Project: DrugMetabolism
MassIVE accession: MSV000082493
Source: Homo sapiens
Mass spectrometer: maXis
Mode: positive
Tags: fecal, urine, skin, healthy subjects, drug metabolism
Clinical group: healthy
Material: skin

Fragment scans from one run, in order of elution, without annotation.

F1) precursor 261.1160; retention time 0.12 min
244.938 60
243.089 100
241.940 49
239.050 86
234.010 49
222.921 60
218.991 91

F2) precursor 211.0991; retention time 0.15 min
193.121 4
187.119 6
150.059 19
149.057 100
142.966 5
105.030 24
95.042 4

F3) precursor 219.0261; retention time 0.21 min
219.026 71
204.991 5
200.095 4
200.044 12
195.016 6
177.005 6
167.029 4
138.029 7
116.981 5
104.103 100

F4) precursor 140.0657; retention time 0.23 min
140.066 100
137.028 1
128.020 2
123.008 1
122.039 1
121.036 11
115.018 1
114.086 2
96.073 2
95.057 1

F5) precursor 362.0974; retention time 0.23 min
281.071 19
273.083 20
272.064 22
263.061 14
203.051 100
200.047 14
192.056 25
185.041 43
145.048 16
127.037 12

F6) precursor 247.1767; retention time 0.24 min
247.176 27
230.112 11
228.082 12
209.048 32
200.042 51
191.042 20
156.033 12
130.094 100
118.083 91
112.085 11

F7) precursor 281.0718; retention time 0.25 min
272.063 22
219.018 21
200.045 100
191.039 70
174.977 16
170.035 18
164.029 15
161.025 25
105.014 20
85.024 16

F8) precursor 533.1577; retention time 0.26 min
365.141 9
365.104 12
363.092 12
362.098 100
354.114 12
353.094 14
281.070 46
272.074 32
219.016 9
145.047 14

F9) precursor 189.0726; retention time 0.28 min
189.076 100
168.981 13
166.056 10
161.103 8
144.101 9
131.945 8
126.087 16
125.019 8
118.996 11
117.068 11

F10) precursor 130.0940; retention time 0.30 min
130.095 100
120.023 7
113.077 9
112.083 51
97.000 5
84.076 13
84.040 100

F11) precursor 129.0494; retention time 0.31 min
129.049 100
112.085 7
100.072 2
84.040 44

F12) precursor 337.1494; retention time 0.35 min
337.147 100
335.125 6
335.099 5
291.056 6
258.984 4
233.070 6
228.997 5
211.008 5
194.044 4
132.098 7
